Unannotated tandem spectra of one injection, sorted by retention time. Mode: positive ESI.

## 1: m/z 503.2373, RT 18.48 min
strong (>30%): 485.288 486.301
medium (5-30%): 281.060 362.287 415.036 443.085 443.976 459.100 461.293 494.889
weak (<5%): 367.412 411.816 460.155 471.311

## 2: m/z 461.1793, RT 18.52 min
strong (>30%): 433.168
medium (5-30%): 335.157 405.132

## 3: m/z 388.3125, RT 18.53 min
strong (>30%): 269.244
medium (5-30%): 133.084 223.049 279.109 297.120 333.060
weak (<5%): 241.058 255.226

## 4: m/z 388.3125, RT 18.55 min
strong (>30%): 269.303 371.275
medium (5-30%): 222.788 332.183 333.089 352.314 370.254
weak (<5%): 255.264 279.182 309.222

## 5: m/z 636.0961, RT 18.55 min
strong (>30%): 127.074 573.064
medium (5-30%): 99.043 99.079 109.063 133.084 141.089 155.068 173.079 184.070 517.040 580.218
weak (<5%): 554.251

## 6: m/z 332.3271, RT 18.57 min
strong (>30%): 119.084 332.327
medium (5-30%): 212.234
weak (<5%): 240.265 290.244

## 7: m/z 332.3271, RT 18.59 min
strong (>30%): 119.048 212.199 290.253 315.180
medium (5-30%): 214.229 270.177 274.084 314.304
weak (<5%): 213.053 272.210 291.145

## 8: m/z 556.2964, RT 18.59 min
strong (>30%): 133.084 415.278
medium (5-30%): 91.053 93.069 95.084 107.084 117.068 117.089 119.084 131.084 145.099 177.110
weak (<5%): 105.069 356.289

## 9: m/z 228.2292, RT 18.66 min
strong (>30%): 128.153 169.192 193.243 210.184
medium (5-30%): 114.117 151.048 158.134 168.204 175.212 183.166 187.807 192.190 200.166

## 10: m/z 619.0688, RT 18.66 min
strong (>30%): 109.063 127.074 573.064
medium (5-30%): 99.043 99.079 155.068 517.038
weak (<5%): 173.078

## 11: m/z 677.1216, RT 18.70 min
strong (>30%): 515.388 592.306 620.261 621.304 658.811 659.438
medium (5-30%): 392.032 533.446 557.428 617.326 619.583 633.269 634.175 647.451

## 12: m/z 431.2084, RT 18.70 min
strong (>30%): 98.983 208.950 431.205
medium (5-30%): 117.068 210.947 225.041 320.915
weak (<5%): 91.053

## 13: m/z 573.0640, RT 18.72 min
strong (>30%): 109.063 517.037
medium (5-30%): 127.073 167.977 184.070 511.211 573.059
weak (<5%): 133.084 185.988

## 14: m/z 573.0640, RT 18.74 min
strong (>30%): 513.358 517.067 555.525 564.408
medium (5-30%): 383.329 439.166 441.479 488.139 511.343 512.434 541.191 554.528 556.603 561.167

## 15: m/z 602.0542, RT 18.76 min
strong (>30%): 137.996 583.437 584.512
medium (5-30%): 327.268 411.323 539.698 543.292 546.022 556.171 557.575 565.621 574.144 585.349 592.865

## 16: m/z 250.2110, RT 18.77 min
strong (>30%): 250.210
medium (5-30%): 241.984
weak (<5%): 102.023 164.918 223.974 232.072 246.261

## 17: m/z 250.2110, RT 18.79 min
strong (>30%): 215.037 232.145
medium (5-30%): 112.154 134.108 147.033 161.090 162.115 164.997 173.109 175.016 180.195 208.231 209.016 209.960

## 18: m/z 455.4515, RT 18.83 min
strong (>30%): 228.220
medium (5-30%): 314.201 315.195 349.173 395.202 437.441 438.278 446.485
weak (<5%): 213.213 357.247 364.344 383.302

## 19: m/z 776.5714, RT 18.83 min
strong (>30%): 184.071
medium (5-30%): 94.947 133.086 207.864 222.832 318.089 361.821 369.667 409.384 473.824 599.602 675.169 676.739 686.381

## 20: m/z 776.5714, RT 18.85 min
strong (>30%): 591.645
medium (5-30%): 184.141 564.339 592.303 687.482 758.594 759.644
weak (<5%): 438.206 664.801 692.130 716.422 733.871

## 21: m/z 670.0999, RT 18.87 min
strong (>30%): 375.090 459.336 571.530 572.689 585.225 596.326 607.692 610.296 612.475 613.453 626.345 651.445 652.403 653.365

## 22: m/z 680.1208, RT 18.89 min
strong (>30%): 624.192 662.543 663.495
medium (5-30%): 473.054 518.491 581.791 619.875 621.127 623.251 635.451 637.142 648.260 649.679 661.534

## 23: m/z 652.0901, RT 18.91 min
strong (>30%): 115.074 143.068
medium (5-30%): 171.063 547.045
weak (<5%): 125.058

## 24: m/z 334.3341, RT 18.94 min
strong (>30%): 334.333
medium (5-30%): 91.053 241.269 242.272
weak (<5%): 92.056 240.265

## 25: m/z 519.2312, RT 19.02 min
strong (>30%): 459.247 460.384 501.378 519.234
medium (5-30%): 431.523 457.262 461.311 463.273 474.767 480.512 502.269 503.196 510.663 511.362

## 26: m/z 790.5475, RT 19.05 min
strong (>30%): 591.434 605.643 773.582
medium (5-30%): 772.663

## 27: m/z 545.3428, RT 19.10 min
strong (>30%): 485.240 486.305 527.451 528.381
medium (5-30%): 187.022 421.291 460.278 484.202 487.312 489.406 500.058 501.061 535.590 537.605

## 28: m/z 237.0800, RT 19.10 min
strong (>30%): 116.966 195.033
medium (5-30%): 134.977 237.081

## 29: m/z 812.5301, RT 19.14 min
strong (>30%): 207.870 605.666 627.556 714.589 725.501
medium (5-30%): 752.602 794.346 803.493
weak (<5%): 528.364 645.693 727.182 738.492

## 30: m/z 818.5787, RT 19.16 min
strong (>30%): 633.705
medium (5-30%): 632.669 634.661 731.683 759.279 774.190 800.430 801.562
weak (<5%): 573.430 720.695 733.136 736.619 758.183

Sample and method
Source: Homo sapiens
Mass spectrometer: LTQ Orbitrap Velos
Method: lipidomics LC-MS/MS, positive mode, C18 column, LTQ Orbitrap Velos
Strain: Calu-3
Time: 0 h
Material: cultured lung cells, lipid extract
Treatment: pandemic H1N1 influenza virus (Cal04)
Extract: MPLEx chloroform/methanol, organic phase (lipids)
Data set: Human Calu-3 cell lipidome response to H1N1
